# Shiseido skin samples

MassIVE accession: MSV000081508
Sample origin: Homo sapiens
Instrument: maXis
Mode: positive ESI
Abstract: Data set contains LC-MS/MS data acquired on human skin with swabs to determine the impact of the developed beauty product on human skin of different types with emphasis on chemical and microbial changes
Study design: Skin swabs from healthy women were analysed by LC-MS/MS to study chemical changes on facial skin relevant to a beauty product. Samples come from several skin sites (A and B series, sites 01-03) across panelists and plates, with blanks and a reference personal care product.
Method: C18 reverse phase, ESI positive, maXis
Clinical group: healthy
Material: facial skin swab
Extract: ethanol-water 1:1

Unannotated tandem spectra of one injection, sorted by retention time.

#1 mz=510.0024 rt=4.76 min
103.0750	408
201.1109	191
340.9236	163
352.2407	217
368.0982	196
372.3654	199
423.8252	174
451.4855	244
459.2823	233
463.3158	183
498.5001	806
507.0671	165
507.4984	1000
508.0004	284

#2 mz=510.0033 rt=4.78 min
149.0966	133
202.9496	124
302.8694	139
320.1654	132
325.8825	130
377.8906	178
451.4950	300
454.4392	153
461.8084	139
484.1334	147
498.4954	827
507.5010	1000
508.2720	144
508.4958	141

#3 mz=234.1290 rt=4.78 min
101.0607	367
117.9966	500
133.0631	352
163.0244	377
193.9430	531
198.9342	1000
199.9306	444
208.0509	332
209.9558	413
215.9657	541
216.9458	490
221.0276	332
223.0152	322

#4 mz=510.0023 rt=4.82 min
83.0501	193
203.1121	173
229.9281	231
264.0862	143
284.2058	159
451.4986	150
487.1260	262
489.8357	153
492.8082	169
498.4892	480
498.5951	189
507.4982	1000
507.8190	357
508.0342	158

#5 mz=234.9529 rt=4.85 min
81.0876	178
130.0471	200
194.9458	270
200.9528	196
216.9477	160
234.9557	1000

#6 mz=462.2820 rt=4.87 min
89.0613	203
103.0728	251
129.0717	72
147.1045	89
194.1183	85
269.9359	73
368.8756	70
374.8158	85
392.8306	107
400.4000	79
410.8351	128
446.8559	151
459.7764	166
462.2816	1000

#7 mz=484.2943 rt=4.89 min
103.0742	217
117.0898	195
131.0849	102
147.1007	110
191.1264	96
239.1231	81
290.1577	98
310.9100	81
369.3745	105
446.8701	159
457.8395	95
481.2961	124
481.7835	202
484.2952	1000

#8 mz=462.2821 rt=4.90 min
129.0771	177
177.1104	260
276.1496	190
324.8265	173
343.7862	190
350.8734	202
361.2336	202
368.9026	193
386.8951	224
417.8408	178
428.8557	261
459.7735	230
459.8014	199
462.2790	1000

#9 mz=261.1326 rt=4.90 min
148.0359	62
159.0231	15
166.9282	84
220.0488	71
221.0770	23
229.9184	105
235.2136	45
243.0484	63
258.2022	27
261.1303	1000

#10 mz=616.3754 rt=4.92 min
117.0908	229
133.0896	88
189.0827	88
233.1768	109
435.7764	67
447.2311	66
548.2974	73
572.3284	80
599.9747	74
608.2739	84
613.8601	103
614.3796	187
614.6990	76
616.3758	1000

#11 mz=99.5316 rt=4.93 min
79.0189	1000
80.9937	231
87.0052	115
88.0238	953
91.0271	218
97.0274	122

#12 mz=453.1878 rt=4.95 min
171.1432	307
206.8847	244
251.0033	215
320.8881	226
321.8215	250
336.8763	283
359.8701	202
389.3481	293
408.6642	276
411.1398	241
414.3551	202
436.3257	237
450.5073	200
453.1857	1000

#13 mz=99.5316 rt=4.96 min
88.0259	831
97.0090	1000

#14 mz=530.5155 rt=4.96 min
147.1031	342
271.9198	768
430.7932	371
442.4887	400
450.2772	348
454.0072	452
498.4923	368
498.9933	345
502.0836	342
507.4954	1000
519.5084	426
520.9476	348
528.3281	303
528.8324	416

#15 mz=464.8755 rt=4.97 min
177.9042	525
344.7758	511
369.8793	580
383.2144	516
410.8286	767
412.8480	521
419.8279	530
428.8492	575
430.8326	553
446.8513	1000
447.8460	735
454.5582	584
462.2739	562
464.8702	840

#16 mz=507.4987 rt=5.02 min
133.1011	303
209.1196	217
239.1476	213
351.7062	234
381.8823	240
386.4699	242
423.2555	202
438.2622	225
447.8511	223
449.8065	219
472.7762	280
481.5056	259
498.4846	1000
502.2476	246

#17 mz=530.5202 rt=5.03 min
89.0608	1000
103.0772	764
162.1188	411
205.1444	411
253.1748	421
359.9087	407
431.8489	411
498.4937	750
498.9828	462
507.5059	798
507.9921	582
509.6195	445
511.3010	592
520.0097	603

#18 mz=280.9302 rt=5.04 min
174.9751	265
185.9120	223
193.9517	231
196.9147	170
202.9492	680
203.0182	182
216.8912	233
224.8948	442
225.8862	299
242.9025	226
247.0961	165
260.1215	184
260.9298	160
269.9196	1000

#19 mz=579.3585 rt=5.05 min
89.0603	29
103.0756	68
117.0909	59
133.0879	46
147.1024	48
226.1086	25
391.7402	27
443.7737	31
512.2322	25
576.3419	51
576.8805	89
577.3769	36
577.8569	24
579.3547	1000

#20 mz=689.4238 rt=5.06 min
158.0935	42
177.1148	63
314.8359	35
374.3121	35
479.8331	44
496.3017	63
550.3145	43
557.0449	35
578.7378	40
647.2112	38
678.9768	35
686.9370	123
687.4391	77
689.4166	1000

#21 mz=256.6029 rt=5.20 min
107.0842	508
109.0955	204
119.0863	291
136.0816	275
154.0551	299
169.0531	554
198.9259	237
227.0598	252
235.1425	214
236.0884	525
245.0997	1000
249.9404	227
254.1018	342
254.1159	314

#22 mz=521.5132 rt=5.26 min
175.1382	217
205.0023	215
261.1443	260
321.9273	269
333.8199	206
372.1924	208
474.8162	193
477.8192	191
498.4937	675
498.5519	202
498.9960	238
507.4976	1000
508.0028	681
519.3156	226

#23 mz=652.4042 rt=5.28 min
103.0782	64
117.0926	70
199.0922	62
321.1153	55
377.3052	77
494.2064	59
498.3209	61
558.8152	53
618.0792	53
648.8580	64
649.3751	64
649.9149	184
650.3895	98
652.3992	1000

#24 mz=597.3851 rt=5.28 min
83.0835	223
103.0753	1000
117.0917	786
131.1036	325
161.1186	461
173.1134	205
177.1129	378
187.1204	240
311.2612	216
420.1584	201
506.1915	216
549.3080	205
564.3388	371
595.3246	627

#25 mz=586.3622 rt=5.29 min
117.0902	39
133.0873	25
208.1225	26
235.1591	25
267.1663	29
302.8834	28
417.2475	42
488.2605	31
498.1530	38
563.3360	26
583.3583	44
583.8671	84
584.3585	36
586.3591	1000

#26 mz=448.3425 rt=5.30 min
180.1080	115
191.1282	120
196.1291	128
251.9064	154
263.9163	120
272.0228	115
314.1710	144
388.3238	210
412.8467	121
415.3287	118
426.1407	129
430.8775	176
437.6863	116
448.3423	1000

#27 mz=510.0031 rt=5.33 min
103.0732	198
133.0835	195
191.1279	220
266.2063	258
320.9227	243
392.7807	229
420.8398	232
453.1676	220
480.4530	225
498.4976	401
507.3000	188
507.4982	1000
508.0057	205
510.0103	253

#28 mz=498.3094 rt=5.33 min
103.0791	82
117.0947	132
133.0878	58
147.0993	85
161.1135	61
175.9670	46
261.1055	46
302.8106	49
343.2305	45
391.2339	46
416.3025	46
494.7934	62
495.8152	78
498.3064	1000

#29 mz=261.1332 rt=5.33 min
95.0857	83
185.9028	58
191.0743	57
193.9430	106
202.9543	19
207.8957	44
217.0806	50
218.9005	80
222.9265	57
223.9034	78
233.9702	60
257.9841	56
261.1314	1000

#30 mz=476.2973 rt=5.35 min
103.0805	177
175.1348	82
257.1326	80
339.1636	76
362.0070	82
373.8191	74
374.8066	124
413.2156	74
435.2600	86
446.8647	101
449.4257	76
473.2903	130
474.2882	82
476.2963	1000

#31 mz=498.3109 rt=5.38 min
121.0862	76
131.1042	85
177.1099	131
180.1016	75
306.8353	86
308.9178	74
384.1398	75
412.8307	75
463.2617	132
468.2364	101
495.2938	122
495.5884	81
495.7975	93
498.3125	1000

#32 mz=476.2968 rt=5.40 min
89.0624	106
133.0874	182
178.1013	92
274.8709	91
284.8418	94
312.6788	103
323.8567	114
343.8590	86
348.8591	129
350.3885	116
353.1549	97
397.1537	96
431.2991	88
476.2963	1000

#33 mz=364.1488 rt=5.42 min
154.9304	286
178.9591	186
190.9562	258
199.9348	179
208.9667	526
231.9886	180
278.1089	179
283.1550	212
286.2171	395
323.1307	188
323.1764	195
341.1292	833
342.1317	374
359.1377	1000

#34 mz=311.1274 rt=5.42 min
85.1012	82
142.9373	139
160.9479	63
188.8605	67
195.0579	61
213.0373	70
258.9412	86
268.2630	98
284.8932	67
294.9153	83
299.8959	76
300.9184	63
306.9033	73
311.1256	1000

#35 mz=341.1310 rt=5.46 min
136.9222	48
154.9295	65
172.9463	74
190.9527	215
208.9634	115
233.0615	33
268.2628	157
269.2646	34
298.9130	34
305.1086	55
323.1234	146
324.1342	34
329.8964	39
341.1296	1000

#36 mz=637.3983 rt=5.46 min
89.0612	35
103.0756	151
117.0896	45
161.1158	50
219.1641	35
249.1761	32
278.8445	35
386.8851	38
517.2059	38
547.8456	39
634.3843	79
634.8795	48
635.3873	33
637.3929	1000

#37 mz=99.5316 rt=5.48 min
79.0163	449
88.0227	782
92.9122	21
97.0289	1000

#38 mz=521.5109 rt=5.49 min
299.9360	260
302.8697	247
304.2115	217
305.8774	274
316.1574	200
399.2073	211
465.3580	217
480.4985	204
498.4939	326
499.0164	215
507.4955	1000
508.5049	236
510.4881	208
519.5056	270

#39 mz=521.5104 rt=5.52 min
103.0753	207
225.0992	208
233.9858	224
235.9763	224
262.9220	249
375.2304	201
378.8835	210
464.0182	224
497.2779	321
498.4920	769
507.4973	1000
507.9717	277
516.5032	373
519.5110	199

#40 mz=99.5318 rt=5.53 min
79.0189	312
81.9377	111
88.0231	1000
97.0277	316
97.1207	33

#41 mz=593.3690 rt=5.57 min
118.1155	89
173.0979	102
227.1300	94
264.8744	83
368.8729	82
410.8290	115
452.4489	165
486.3914	84
521.9238	85
526.3099	105
559.2400	89
591.3848	105
591.8121	85
593.3652	1000

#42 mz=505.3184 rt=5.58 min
191.1250	84
266.0861	85
370.8889	108
386.0021	82
390.8419	87
429.8405	105
443.7812	108
487.3076	87
498.4897	146
498.7674	113
502.3033	136
502.8136	151
503.3254	197
505.3159	1000

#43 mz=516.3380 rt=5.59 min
103.0720	544
117.0911	627
249.1946	430
323.3799	509
354.7930	456
357.2174	426
446.8424	471
456.8136	433
459.3307	456
483.5338	452
484.5864	430
496.2946	764
498.4941	1000
507.3522	547

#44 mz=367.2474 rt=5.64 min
95.0831	141
202.9475	214
204.0417	165
211.9621	196
234.8558	226
271.9985	177
281.0645	157
285.3225	255
321.1231	203
337.8882	159
349.3561	209
361.3766	157
365.2509	193
367.2429	1000

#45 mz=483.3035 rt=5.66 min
103.0755	231
191.1296	211
264.0338	218
370.1850	274
375.8098	257
397.8562	270
398.3989	214
403.2357	214
409.9928	222
446.8595	220
451.2356	227
480.8327	257
481.2873	412
483.3010	1000

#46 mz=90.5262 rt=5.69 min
79.0157	235
88.0244	1000
88.1339	77
90.5240	291

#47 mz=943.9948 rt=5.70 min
423.1859	18
449.2982	24
547.7350	21
557.6897	23
572.7140	19
610.7072	17
631.6562	27
678.7226	20
699.7271	21
706.6119	21
753.7141	19
865.6718	25
902.6083	21
943.9919	1000

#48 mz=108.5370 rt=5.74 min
78.9090	291
79.0162	858
89.9630	575
98.0310	1000
99.0112	803

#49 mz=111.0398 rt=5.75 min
79.0181	838
88.0243	1000
97.9898	946

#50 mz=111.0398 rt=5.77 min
88.0233	1000
91.0239	694
97.0282	1000
100.0306	589
109.0409	278

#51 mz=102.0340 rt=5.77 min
79.0170	415
84.9590	1000
88.0227	754
100.0309	137

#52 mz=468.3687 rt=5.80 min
112.1090	180
113.1080	136
311.2549	209
328.2208	130
331.2479	157
339.8833	118
352.8626	143
369.0165	165
380.8890	181
406.9995	141
418.9903	125
459.8305	136
466.0194	146
468.3653	1000

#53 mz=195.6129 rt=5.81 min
98.9739	405
109.1011	522
131.0056	462
134.9488	302
141.9678	248
149.0074	248
149.0219	290
159.9719	290
175.9530	278
176.9780	1000
181.9692	308
183.1458	278
185.1071	378
190.0376	275

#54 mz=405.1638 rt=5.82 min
232.9326	67
241.1448	90
266.9616	65
267.1291	71
277.1212	65
287.1956	65
351.1209	169
352.8684	70
367.1509	203
368.8773	80
385.1549	237
387.1461	112
388.8952	138
405.1619	1000

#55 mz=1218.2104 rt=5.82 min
297.2026	1000
298.2052	81
335.1468	65
367.1397	45
414.7981	70
724.6974	45
882.0250	65
938.3657	75
943.9924	368
989.8183	61
1077.5287	63
1098.6771	47
1135.4385	102
1165.0071	52

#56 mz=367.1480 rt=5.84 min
193.9434	115
241.1482	243
243.1622	241
244.1671	103
259.1564	182
261.1754	246
269.1772	235
281.9234	106
287.1891	608
305.2031	433
321.1223	110
323.2121	224
349.1334	108
367.1454	1000

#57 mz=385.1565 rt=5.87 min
178.0176	139
219.0278	131
243.8627	152
261.1750	200
269.9234	130
287.1924	755
299.8991	135
305.2087	145
312.2873	130
349.1422	179
367.1447	965
378.4477	145
383.2826	145
385.1608	1000

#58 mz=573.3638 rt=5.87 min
139.0462	38
207.0499	55
210.1140	43
227.1940	68
228.2168	44
318.8719	47
349.3700	46
393.2194	38
489.7894	36
526.3077	40
543.6996	35
570.3480	65
571.8455	41
573.3605	1000

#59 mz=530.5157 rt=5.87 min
194.1271	546
307.0680	503
349.2964	603
359.3689	469
370.2060	503
400.7928	799
423.1790	459
432.8500	469
476.8064	541
498.4959	1000
507.9955	589
511.2891	541
521.7991	488
528.3809	751

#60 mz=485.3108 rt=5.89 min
147.0999	70
150.0887	66
234.1259	68
287.1442	109
310.9091	79
315.8543	71
332.8580	64
344.3181	68
347.1293	72
392.8516	68
425.2699	73
450.4825	72
456.5022	70
485.3052	1000
